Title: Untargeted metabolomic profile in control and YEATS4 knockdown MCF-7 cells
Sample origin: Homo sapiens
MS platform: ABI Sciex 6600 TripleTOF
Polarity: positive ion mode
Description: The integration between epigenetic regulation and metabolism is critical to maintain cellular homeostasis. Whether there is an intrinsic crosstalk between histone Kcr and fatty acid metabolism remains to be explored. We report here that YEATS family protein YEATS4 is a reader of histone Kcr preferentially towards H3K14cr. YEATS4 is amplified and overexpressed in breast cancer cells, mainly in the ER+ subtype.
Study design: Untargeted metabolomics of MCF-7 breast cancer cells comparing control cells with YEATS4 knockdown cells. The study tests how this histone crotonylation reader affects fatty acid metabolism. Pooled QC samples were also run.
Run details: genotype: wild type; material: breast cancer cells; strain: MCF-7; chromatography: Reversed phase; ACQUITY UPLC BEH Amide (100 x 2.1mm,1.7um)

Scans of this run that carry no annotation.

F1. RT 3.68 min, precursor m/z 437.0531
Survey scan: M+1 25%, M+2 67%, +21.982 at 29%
74.931 14 | 81.997 7 | 95.008 7 | 146.062 7 | 154.054 7 | 172.008 7 | 191.993 11 | 197.151 7 | 210.007 7 | 214.962 7 | 219.988 7 | 226.963 7 | 238.004 100 | 256.015 7 | 269.969 7 | 396.003 11 | 419.040 14 | 437.055 22

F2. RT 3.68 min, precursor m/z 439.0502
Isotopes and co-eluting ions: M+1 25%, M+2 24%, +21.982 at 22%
74.931 18 | 153.097 9 | 172.014 26 | 191.989 9 | 193.996 9 | 196.010 18 | 229.161 18 | 238.006 100 | 239.004 18 | 240.003 75 | 256.022 18 | 274.985 18 | 317.007 18 | 353.979 18 | 394.020 18 | 421.034 18 | 437.049 18 | 439.046 78

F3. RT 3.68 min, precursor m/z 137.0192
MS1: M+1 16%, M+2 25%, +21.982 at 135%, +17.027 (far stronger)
44.026 33 | 55.924 33 | 69.049 33 | 75.023 67 | 78.033 33 | 81.072 33 | 82.048 33 | 93.023 33 | 94.068 100 | 101.015 33 | 102.055 67 | 106.008 33 | 110.035 33 | 119.036 33 | 120.043 100 | 120.149 33 | 122.091 33 | 129.048 33

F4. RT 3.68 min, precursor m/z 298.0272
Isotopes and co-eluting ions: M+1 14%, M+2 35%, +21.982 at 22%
56.968 14 | 61.013 14 | 65.965 14 | 74.934 100 | 81.999 35 | 98.976 92 | 111.974 14 | 136.065 82 | 154.046 14 | 172.014 21 | 176.001 14 | 190.020 14 | 191.993 99 | 202.027 14 | 210.005 14 | 219.992 14 | 238.004 61 | 256.977 35

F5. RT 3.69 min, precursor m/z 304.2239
55.057 3 | 60.082 9 | 83.090 3 | 85.030 100 | 97.103 4 | 103.045 2 | 125.101 8 | 144.108 6 | 145.053 5 | 154.046 2 | 227.132 2 | 304.225 8

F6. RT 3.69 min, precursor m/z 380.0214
47.970 20 | 68.018 20 | 77.103 20 | 81.997 40 | 85.029 100 | 98.938 20 | 103.049 20 | 125.094 20 | 125.960 20 | 144.107 20 | 149.989 20 | 158.032 20 | 166.859 20 | 176.087 20 | 185.998 20 | 187.060 20 | 238.004 80 | 304.225 80

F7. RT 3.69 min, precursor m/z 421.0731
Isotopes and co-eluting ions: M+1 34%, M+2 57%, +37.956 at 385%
46.014 50 | 74.930 50 | 78.968 50 | 121.076 50 | 128.051 50 | 133.910 50 | 144.078 50 | 154.054 50 | 186.964 50 | 196.193 50 | 202.051 50 | 228.983 50 | 237.982 50 | 242.809 50 | 254.996 50 | 301.015 100 | 316.280 100 | 403.068 100

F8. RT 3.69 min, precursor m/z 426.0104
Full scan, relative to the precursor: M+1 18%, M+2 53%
58.048 20 | 82.041 20 | 124.009 20 | 135.007 40 | 150.124 20 | 163.187 20 | 167.933 20 | 172.949 20 | 198.925 20 | 204.178 20 | 211.958 20 | 238.004 40 | 245.922 80 | 271.030 40 | 300.006 40 | 353.987 100 | 365.982 60 | 426.008 100

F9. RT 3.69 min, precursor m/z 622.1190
139.986 33 | 158.979 33 | 183.216 33 | 184.087 67 | 187.899 33 | 188.225 33 | 189.929 33 | 200.062 33 | 204.938 33 | 207.009 33 | 207.224 33 | 210.889 33 | 212.196 33 | 213.136 33 | 291.749 33 | 423.069 100 | 447.209 67 | 475.235 67

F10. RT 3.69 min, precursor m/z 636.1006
47.042 50 | 164.012 25 | 178.980 25 | 184.090 25 | 184.999 25 | 199.814 25 | 207.228 25 | 223.069 25 | 232.979 25 | 307.836 25 | 321.772 25 | 322.208 25 | 326.872 25 | 353.130 25 | 359.257 25 | 378.315 25 | 437.052 100 | 452.326 50

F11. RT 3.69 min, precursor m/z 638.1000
126.826 15 | 127.008 15 | 160.126 15 | 169.011 15 | 184.077 100 | 185.085 15 | 190.780 15 | 198.796 15 | 200.058 15 | 208.117 15 | 208.896 15 | 244.098 15 | 278.325 15 | 285.804 15 | 305.169 15 | 328.250 15 | 437.049 30 | 439.046 60

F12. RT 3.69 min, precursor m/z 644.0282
169.833 16 | 175.919 16 | 185.795 16 | 204.799 16 | 218.035 16 | 229.025 16 | 234.180 16 | 239.163 16 | 240.044 16 | 248.296 16 | 262.111 16 | 277.095 16 | 299.831 16 | 304.678 16 | 326.148 32 | 497.754 32 | 553.997 32 | 584.005 100

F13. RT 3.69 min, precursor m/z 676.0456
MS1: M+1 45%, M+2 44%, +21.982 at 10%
40.986 33 | 116.949 67 | 122.039 33 | 168.845 33 | 171.958 33 | 206.246 33 | 237.878 33 | 239.955 33 | 259.732 33 | 263.885 33 | 283.301 33 | 291.209 33 | 311.249 33 | 315.213 33 | 341.349 33 | 345.244 33 | 585.990 100 | 658.065 67

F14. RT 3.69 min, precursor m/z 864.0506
167.102 33 | 170.031 33 | 175.152 33 | 225.177 33 | 225.774 33 | 237.300 33 | 249.756 33 | 251.776 33 | 269.870 33 | 279.987 67 | 292.311 33 | 335.768 67 | 663.470 67 | 664.484 67 | 676.036 67 | 804.024 100 | 855.549 67 | 864.063 100

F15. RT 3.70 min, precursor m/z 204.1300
43.947 20 | 46.952 20 | 62.935 20 | 64.986 20 | 66.051 20 | 72.035 20 | 84.083 80 | 85.030 40 | 88.070 20 | 91.056 40 | 102.974 100 | 118.072 60 | 119.077 60 | 120.075 40 | 121.089 40 | 156.053 40 | 157.050 40 | 158.048 60

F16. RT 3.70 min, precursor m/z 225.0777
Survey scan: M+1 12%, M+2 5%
70.069 3 | 71.953 2 | 82.069 7 | 82.997 7 | 84.082 2 | 86.014 3 | 96.085 4 | 101.011 7 | 101.954 4 | 109.081 3 | 111.007 6 | 124.026 4 | 130.091 2 | 153.055 51 | 179.063 4 | 180.072 3 | 197.078 3 | 225.080 100

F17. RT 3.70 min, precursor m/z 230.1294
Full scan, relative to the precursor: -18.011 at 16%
51.946 4 | 54.985 8 | 56.964 87 | 60.933 4 | 65.968 4 | 71.032 4 | 71.953 8 | 75.880 4 | 82.063 4 | 98.977 100 | 100.994 53 | 126.041 12 | 128.992 20 | 134.115 8 | 153.051 8 | 184.100 8 | 212.118 8 | 225.076 37

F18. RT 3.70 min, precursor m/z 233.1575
43.005 17 | 44.049 17 | 52.002 17 | 56.953 17 | 83.000 17 | 86.096 100 | 93.982 33 | 98.976 83 | 100.020 17 | 102.063 17 | 111.008 17 | 127.026 33 | 128.962 17 | 129.881 17 | 132.048 17 | 160.947 17 | 181.105 17 | 189.114 17

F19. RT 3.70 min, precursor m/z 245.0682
42.968 4 | 55.979 4 | 56.961 4 | 68.051 8 | 80.051 35 | 84.003 4 | 85.033 12 | 86.097 8 | 100.991 4 | 102.043 4 | 102.970 17 | 108.048 12 | 114.042 17 | 125.077 8 | 142.036 100 | 148.969 8 | 154.937 25 | 198.967 8

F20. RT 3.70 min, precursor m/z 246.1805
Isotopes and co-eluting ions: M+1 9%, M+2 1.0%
60.083 3 | 85.031 100

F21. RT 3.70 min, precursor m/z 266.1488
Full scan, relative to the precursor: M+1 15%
60.082 5 | 85.031 100 | 105.036 4

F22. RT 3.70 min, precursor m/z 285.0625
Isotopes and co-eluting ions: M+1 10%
71.022 11 | 73.041 11 | 85.029 100 | 98.000 11 | 105.043 11 | 123.050 33 | 133.129 22 | 135.065 11 | 136.065 44 | 137.072 22 | 145.131 11 | 148.015 11 | 149.077 22 | 150.058 11 | 153.003 11 | 156.920 11 | 184.946 22 | 268.107 22

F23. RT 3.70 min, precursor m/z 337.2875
48.920 50 | 59.062 50 | 66.097 50 | 67.059 50 | 69.068 50 | 72.066 50 | 74.935 100 | 95.092 50 | 103.029 50 | 109.149 50 | 135.007 50 | 136.064 50 | 139.825 50 | 140.061 50 | 154.098 100 | 182.101 100 | 183.009 100 | 238.006 100

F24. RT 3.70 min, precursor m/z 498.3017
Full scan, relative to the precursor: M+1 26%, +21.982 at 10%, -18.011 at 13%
42.974 12 | 48.955 12 | 83.090 12 | 88.045 12 | 89.082 12 | 106.056 12 | 109.106 12 | 117.083 12 | 121.888 12 | 123.111 12 | 155.019 25 | 170.085 12 | 206.157 12 | 215.154 12 | 239.246 38 | 302.167 25 | 313.285 100 | 393.245 25

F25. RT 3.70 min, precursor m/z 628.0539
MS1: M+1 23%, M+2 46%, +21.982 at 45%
44.936 33 | 68.010 33 | 80.027 33 | 106.050 33 | 109.045 33 | 123.159 33 | 144.191 33 | 155.015 67 | 157.052 33 | 166.119 33 | 188.124 33 | 221.017 33 | 278.759 33 | 305.744 33 | 311.276 33 | 313.285 100 | 363.074 33 | 568.054 100

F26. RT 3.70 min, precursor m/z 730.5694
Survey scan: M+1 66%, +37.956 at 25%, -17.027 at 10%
179.098 25 | 184.079 100 | 196.008 25 | 205.985 25 | 237.895 25 | 239.966 25 | 279.099 25 | 301.876 25 | 308.977 25 | 312.738 25 | 313.917 25 | 321.159 25 | 329.083 25 | 350.721 25 | 359.388 25 | 564.973 50 | 640.935 50 | 730.567 50

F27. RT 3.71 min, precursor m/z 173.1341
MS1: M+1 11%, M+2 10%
41.042 4 | 42.035 18 | 43.056 4 | 44.051 16 | 55.019 2 | 59.055 2 | 60.048 2 | 60.894 2 | 61.971 2 | 69.073 11 | 71.063 8 | 73.030 6 | 82.998 2 | 85.081 2 | 86.099 100 | 97.064 4 | 101.056 2 | 127.129 8

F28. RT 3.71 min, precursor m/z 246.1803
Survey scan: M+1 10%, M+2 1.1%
60.083 3 | 85.032 100

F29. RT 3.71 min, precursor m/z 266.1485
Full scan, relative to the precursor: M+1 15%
60.082 3 | 85.032 100 | 105.035 3 | 144.109 2

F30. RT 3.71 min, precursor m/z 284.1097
46.066 4 | 57.068 4 | 59.049 4 | 71.015 17 | 74.931 9 | 85.029 85 | 89.061 4 | 89.907 4 | 98.978 4 | 105.039 4 | 116.904 4 | 119.042 4 | 123.048 4 | 125.044 4 | 136.067 100 | 137.066 13 | 143.935 4 | 266.150 9

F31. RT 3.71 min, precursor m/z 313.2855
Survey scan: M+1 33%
43.054 20 | 57.071 40 | 59.050 20 | 67.055 20 | 69.070 40 | 71.087 100 | 73.065 20 | 81.071 40 | 85.107 40 | 89.062 20 | 91.057 40 | 93.937 20 | 95.081 20 | 97.109 40 | 98.979 20 | 100.049 20 | 136.064 40 | 199.989 60

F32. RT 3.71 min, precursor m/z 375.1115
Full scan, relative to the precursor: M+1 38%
43.043 33 | 59.064 33 | 73.026 33 | 112.141 33 | 118.005 33 | 129.100 33 | 137.026 33 | 140.986 33 | 212.057 33 | 226.961 33 | 242.921 33 | 243.986 33 | 248.968 33 | 256.970 100 | 262.030 33 | 269.713 33 | 274.987 33 | 316.988 67

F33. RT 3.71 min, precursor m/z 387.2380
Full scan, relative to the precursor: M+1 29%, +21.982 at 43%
72.082 100 | 84.083 16 | 136.046 16 | 154.919 16 | 171.150 32 | 175.113 32 | 176.016 16 | 199.151 16 | 213.126 16 | 215.955 16 | 238.998 16 | 259.149 16 | 267.704 16 | 278.956 49 | 314.147 16 | 346.149 16 | 357.324 16 | 369.000 16

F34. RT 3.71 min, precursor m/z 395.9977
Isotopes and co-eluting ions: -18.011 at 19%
45.963 29 | 46.979 33 | 47.928 29 | 75.882 33 | 134.149 33 | 138.858 33 | 175.083 33 | 214.958 67 | 218.220 33 | 238.076 33 | 246.129 33 | 264.017 33 | 269.951 33 | 270.980 100 | 299.943 33 | 349.717 33 | 354.974 33 | 387.293 33

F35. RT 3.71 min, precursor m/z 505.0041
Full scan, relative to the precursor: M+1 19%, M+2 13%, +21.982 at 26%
121.138 9 | 131.078 9 | 140.181 9 | 150.910 9 | 166.984 9 | 187.978 9 | 217.747 9 | 223.271 9 | 231.095 9 | 236.880 9 | 312.932 19 | 319.076 19 | 342.956 19 | 354.942 100 | 372.963 28 | 384.957 47 | 414.975 19 | 444.983 76

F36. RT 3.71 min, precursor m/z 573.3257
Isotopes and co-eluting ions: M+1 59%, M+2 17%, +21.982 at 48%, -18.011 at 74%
131.156 6 | 137.985 6 | 146.855 6 | 161.822 6 | 164.187 12 | 204.064 6 | 211.198 6 | 238.251 6 | 245.741 6 | 250.196 6 | 257.101 6 | 261.223 6 | 303.353 6 | 306.108 6 | 313.283 100 | 314.281 6 | 384.954 12 | 529.192 12

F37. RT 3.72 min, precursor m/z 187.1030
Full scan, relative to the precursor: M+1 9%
41.043 50 | 46.065 25 | 55.055 25 | 56.967 100 | 57.071 25 | 79.031 25 | 81.048 25 | 82.035 25 | 83.086 25 | 83.953 25 | 85.033 100 | 88.023 25 | 91.034 25 | 94.014 25 | 100.994 25 | 102.039 25 | 133.054 50 | 150.083 100

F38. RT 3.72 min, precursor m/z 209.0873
55.055 33 | 67.924 33 | 85.026 33 | 115.880 33 | 121.101 33 | 137.064 33 | 139.050 29 | 140.889 29 | 142.895 29 | 164.124 33 | 166.132 33 | 177.092 33 | 178.041 33 | 180.112 33 | 187.961 33 | 192.144 33 | 193.146 33 | 194.151 100

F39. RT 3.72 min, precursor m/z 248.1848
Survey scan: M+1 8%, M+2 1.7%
57.071 5 | 58.076 2 | 59.074 2 | 60.083 8 | 61.085 4 | 85.030 100 | 86.035 58 | 87.035 79 | 144.105 3 | 189.105 2

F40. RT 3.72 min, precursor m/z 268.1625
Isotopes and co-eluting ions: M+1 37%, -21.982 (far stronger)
41.024 4 | 57.034 4 | 59.061 8 | 60.082 4 | 85.029 45 | 86.032 20 | 87.035 34 | 99.013 4 | 105.032 4 | 107.013 8 | 119.039 4 | 120.958 4 | 126.956 4 | 129.098 4 | 136.067 100 | 209.073 8 | 223.987 8 | 247.262 8

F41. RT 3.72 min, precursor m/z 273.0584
51.966 100 | 58.961 50 | 65.041 50 | 85.034 50 | 86.039 50 | 98.980 100 | 102.985 50 | 116.934 50 | 127.029 50 | 129.978 50 | 130.976 50 | 132.978 50 | 136.065 50 | 142.026 50 | 142.844 50 | 152.062 50 | 154.048 50 | 156.996 50

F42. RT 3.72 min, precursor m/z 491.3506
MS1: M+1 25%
85.028 9 | 137.924 6 | 150.079 3 | 155.865 3 | 162.119 3 | 164.118 3 | 186.891 3 | 187.095 6 | 193.092 3 | 195.977 3 | 200.086 3 | 200.970 3 | 209.964 3 | 232.971 3 | 233.119 3 | 246.178 100 | 300.109 6 | 464.907 6

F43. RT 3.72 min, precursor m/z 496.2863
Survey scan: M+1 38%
42.034 3 | 60.047 3 | 69.074 3 | 70.027 3 | 81.076 3 | 83.089 3 | 88.042 14 | 106.053 7 | 109.102 3 | 111.082 3 | 121.101 3 | 155.019 7 | 173.029 7 | 219.218 4 | 237.237 4 | 311.274 100 | 324.263 11 | 391.239 7

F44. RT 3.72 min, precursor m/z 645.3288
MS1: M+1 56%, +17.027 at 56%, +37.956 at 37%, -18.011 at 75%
109.032 50 | 155.014 50 | 158.171 25 | 163.097 25 | 168.046 25 | 173.033 50 | 187.843 25 | 194.034 25 | 262.212 50 | 310.261 50 | 311.271 100 | 385.288 100 | 453.074 50 | 481.022 50 | 555.073 50 | 558.489 50 | 561.912 50 | 582.370 50

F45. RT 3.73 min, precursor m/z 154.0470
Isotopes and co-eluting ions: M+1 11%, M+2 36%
55.018 3 | 60.994 3 | 63.029 3 | 65.042 10 | 77.038 3 | 84.086 3 | 91.056 52 | 91.912 3 | 92.066 3 | 94.938 3 | 95.067 3 | 102.050 3 | 104.055 10 | 111.100 7 | 117.065 13 | 118.068 100 | 119.076 94 | 151.117 7

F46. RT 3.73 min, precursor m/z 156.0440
44.052 8 | 56.049 16 | 56.965 24 | 65.042 24 | 72.086 16 | 81.046 16 | 83.064 32 | 91.060 82 | 93.050 24 | 95.066 16 | 101.042 16 | 104.053 16 | 110.073 39 | 117.060 24 | 118.071 100 | 119.075 98 | 142.959 16 | 156.041 16

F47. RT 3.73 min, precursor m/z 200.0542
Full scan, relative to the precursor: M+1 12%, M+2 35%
91.056 12 | 98.978 23 | 118.069 56 | 119.078 66 | 137.020 3 | 141.014 2 | 154.048 100

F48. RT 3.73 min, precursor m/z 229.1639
44.049 8 | 54.986 11 | 56.968 5 | 60.056 5 | 65.039 8 | 69.074 13 | 70.069 44 | 77.041 5 | 86.100 72 | 91.064 5 | 98.978 21 | 116.073 63 | 118.068 72 | 119.076 78 | 128.991 8 | 146.923 11 | 154.046 100 | 183.099 19

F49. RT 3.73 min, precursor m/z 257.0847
54.977 3 | 60.952 3 | 76.008 3 | 80.931 3 | 98.979 100 | 99.974 3 | 112.925 23 | 115.008 9 | 118.071 6 | 141.053 9 | 154.935 11 | 156.960 6 | 167.044 6 | 172.953 6 | 179.097 6 | 185.030 9 | 196.948 6 | 240.188 6

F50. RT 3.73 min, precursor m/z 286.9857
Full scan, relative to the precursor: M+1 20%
66.074 3 | 81.050 7 | 94.996 3 | 97.026 3 | 98.001 3 | 98.978 10 | 112.930 7 | 123.081 7 | 152.069 7 | 154.938 100 | 172.950 16 | 175.942 7 | 182.983 7 | 196.948 39 | 198.965 52 | 214.962 71 | 226.961 7 | 232.966 7

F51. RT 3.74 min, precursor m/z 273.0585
56.923 25 | 63.919 25 | 75.028 50 | 92.985 25 | 98.980 25 | 100.030 75 | 100.994 25 | 102.990 25 | 107.086 25 | 113.943 25 | 115.056 25 | 115.859 25 | 118.963 25 | 121.097 25 | 134.061 50 | 152.078 100 | 178.107 50 | 200.980 75

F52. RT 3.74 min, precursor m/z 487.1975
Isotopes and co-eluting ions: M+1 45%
112.053 100 | 244.100 11

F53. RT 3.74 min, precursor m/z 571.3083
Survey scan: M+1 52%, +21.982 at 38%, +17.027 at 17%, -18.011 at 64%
83.092 3 | 95.086 3 | 112.052 18 | 148.049 3 | 149.135 3 | 208.072 3 | 219.213 3 | 237.233 3 | 244.111 3 | 286.264 3 | 311.264 100 | 335.079 3 | 386.301 3 | 397.033 3 | 399.285 3 | 416.748 3 | 450.983 4 | 459.031 3

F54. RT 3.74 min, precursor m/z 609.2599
169.134 5 | 184.927 5 | 262.979 5 | 280.979 5 | 298.077 5 | 298.995 5 | 300.206 7 | 310.233 5 | 311.264 7 | 373.034 5 | 429.188 23 | 447.215 5 | 458.002 5 | 459.004 7 | 465.213 5 | 478.326 5 | 488.939 5 | 609.255 100

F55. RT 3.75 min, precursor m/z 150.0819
55.032 4 | 55.931 2 | 57.051 2 | 65.016 2 | 66.043 4 | 79.037 4 | 82.044 4 | 92.031 4 | 94.042 6 | 106.043 8 | 108.055 6 | 109.055 38 | 119.036 36 | 122.075 4 | 123.074 8 | 133.056 23 | 135.067 6 | 150.081 100

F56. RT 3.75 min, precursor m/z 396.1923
59.062 19 | 74.061 19 | 92.025 10 | 102.056 19 | 108.057 10 | 113.008 10 | 117.026 10 | 120.086 100 | 122.982 10 | 133.050 10 | 145.855 10 | 150.078 19 | 178.791 10 | 190.141 10 | 198.955 10 | 202.960 10 | 259.111 19 | 269.864 19

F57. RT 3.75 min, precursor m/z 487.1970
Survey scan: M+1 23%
112.053 100 | 244.099 12

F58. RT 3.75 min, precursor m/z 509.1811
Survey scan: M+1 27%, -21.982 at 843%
76.111 2 | 95.022 2 | 112.056 54 | 131.012 2 | 134.032 23 | 185.223 2 | 213.962 2 | 225.760 2 | 227.849 2 | 231.767 2 | 236.027 2 | 242.039 2 | 244.101 16 | 248.275 2 | 256.196 2 | 265.262 2 | 266.082 100 | 269.979 2

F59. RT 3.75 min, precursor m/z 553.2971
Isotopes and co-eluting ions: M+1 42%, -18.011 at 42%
77.908 20 | 92.070 20 | 95.123 20 | 98.986 20 | 111.089 20 | 114.923 20 | 145.047 20 | 145.855 20 | 152.102 20 | 155.012 60 | 167.144 20 | 219.147 20 | 237.238 40 | 246.061 20 | 262.310 20 | 266.086 100 | 311.274 60 | 313.191 40

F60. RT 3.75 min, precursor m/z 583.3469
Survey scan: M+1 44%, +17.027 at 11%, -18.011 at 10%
57.074 3 | 67.040 3 | 71.089 3 | 81.042 3 | 109.029 7 | 123.119 10 | 125.134 7 | 137.135 14 | 155.012 94 | 262.725 7 | 267.280 17 | 317.076 17 | 341.324 100 | 411.322 7 | 421.294 19 | 429.337 14 | 549.140 7 | 565.339 10

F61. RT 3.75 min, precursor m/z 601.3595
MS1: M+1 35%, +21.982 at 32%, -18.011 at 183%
57.070 2 | 137.128 2 | 155.014 11 | 317.063 4 | 335.095 4 | 339.309 2 | 340.301 2 | 341.321 100 | 342.329 2 | 411.330 4 | 421.292 9 | 422.299 4 | 429.340 4 | 481.017 2 | 565.339 4 | 566.342 2

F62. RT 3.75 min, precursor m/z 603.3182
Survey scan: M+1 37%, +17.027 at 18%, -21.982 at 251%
43.055 11 | 55.010 11 | 66.916 11 | 85.987 11 | 102.122 11 | 109.007 11 | 110.138 11 | 111.034 11 | 136.970 11 | 141.840 11 | 145.996 11 | 155.023 11 | 184.965 11 | 214.100 11 | 287.247 11 | 341.318 100 | 342.324 34 | 343.321 34

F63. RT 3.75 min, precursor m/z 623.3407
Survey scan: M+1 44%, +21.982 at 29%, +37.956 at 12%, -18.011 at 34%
88.024 6 | 199.005 6 | 203.062 6 | 283.025 9 | 339.048 6 | 341.324 9 | 357.072 6 | 363.297 12 | 376.271 6 | 443.275 12 | 452.531 6 | 474.278 6 | 503.002 6 | 563.019 6 | 565.617 6 | 588.229 6 | 605.343 6 | 623.344 100

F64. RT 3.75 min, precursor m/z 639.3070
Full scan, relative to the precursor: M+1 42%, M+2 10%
131.919 4 | 169.894 2 | 171.005 2 | 173.024 2 | 175.063 2 | 179.788 2 | 353.166 4 | 361.291 4 | 362.277 4 | 430.920 4 | 443.275 4 | 459.237 9 | 511.001 4 | 550.656 4 | 579.231 4 | 601.948 4 | 623.355 6 | 639.305 100

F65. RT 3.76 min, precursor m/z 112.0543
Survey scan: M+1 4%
40.022 9 | 42.037 6 | 43.032 9 | 46.029 2 | 47.936 3 | 48.927 2 | 52.025 3 | 54.039 2 | 55.945 2 | 59.957 3 | 63.896 3 | 67.031 19 | 68.016 14 | 69.048 14 | 70.043 6 | 94.044 17 | 95.028 100 | 112.055 20

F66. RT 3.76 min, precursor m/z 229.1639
43.054 3 | 44.052 6 | 56.030 3 | 69.068 6 | 70.068 34 | 86.098 100 | 87.035 3 | 95.029 6 | 98.853 3 | 100.997 3 | 101.134 3 | 102.930 3 | 116.074 41 | 119.904 6 | 138.961 6 | 146.925 6 | 156.966 6 | 183.097 15

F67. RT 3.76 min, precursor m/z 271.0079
56.964 17 | 95.029 7 | 98.976 5 | 100.993 37 | 110.979 5 | 112.055 100 | 123.061 5 | 124.080 5 | 128.991 52 | 134.066 13 | 140.070 5 | 143.004 5 | 149.072 7 | 150.066 7 | 152.076 43 | 176.100 27 | 198.981 10 | 219.093 10

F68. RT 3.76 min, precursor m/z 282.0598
68.961 21 | 76.929 11 | 82.054 11 | 82.996 11 | 98.975 68 | 100.997 21 | 122.966 11 | 128.988 32 | 134.065 11 | 136.066 11 | 144.009 11 | 150.819 11 | 150.972 100 | 152.069 21 | 168.986 21 | 223.981 21 | 236.046 21 | 241.004 42

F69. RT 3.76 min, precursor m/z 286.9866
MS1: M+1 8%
50.048 6 | 78.053 6 | 98.982 11 | 100.074 6 | 112.059 6 | 112.930 17 | 114.039 6 | 116.071 6 | 120.084 11 | 124.067 6 | 150.978 11 | 154.940 63 | 168.005 11 | 172.952 22 | 196.950 60 | 198.971 54 | 214.961 100 | 216.981 11

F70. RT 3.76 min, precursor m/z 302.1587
42.039 4 | 59.062 100 | 70.068 26 | 85.029 10 | 86.099 3 | 95.086 3 | 98.976 3 | 112.052 51 | 154.935 3 | 182.989 3 | 188.073 3 | 214.959 4

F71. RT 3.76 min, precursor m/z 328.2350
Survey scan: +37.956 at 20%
53.076 5 | 59.064 10 | 63.997 10 | 70.068 15 | 72.084 5 | 79.918 5 | 85.027 5 | 86.102 10 | 98.988 10 | 112.055 10 | 154.939 15 | 169.142 10 | 196.958 10 | 198.969 24 | 214.959 100 | 226.963 15 | 238.002 15 | 286.985 10

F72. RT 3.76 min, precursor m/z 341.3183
43.055 36 | 46.068 36 | 57.071 36 | 69.072 18 | 71.086 18 | 76.930 36 | 98.978 18 | 111.092 18 | 116.076 18 | 117.121 18 | 140.148 18 | 170.965 18 | 193.000 18 | 194.834 18 | 214.965 100 | 238.009 36 | 240.010 36 | 341.321 36

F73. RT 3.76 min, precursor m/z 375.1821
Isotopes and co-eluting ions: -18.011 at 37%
41.945 20 | 49.058 20 | 59.068 20 | 109.889 20 | 149.046 20 | 152.074 20 | 165.069 20 | 172.064 20 | 176.890 20 | 177.869 20 | 185.936 20 | 193.960 20 | 194.238 40 | 225.112 40 | 226.121 40 | 226.959 40 | 242.906 40 | 375.182 100

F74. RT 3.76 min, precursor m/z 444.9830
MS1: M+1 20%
50.032 33 | 54.967 33 | 59.049 33 | 124.978 33 | 149.856 33 | 150.066 33 | 155.051 33 | 161.808 33 | 176.933 33 | 202.058 33 | 211.017 33 | 282.935 67 | 312.943 67 | 325.000 67 | 341.025 67 | 354.951 100 | 372.958 67 | 384.963 67
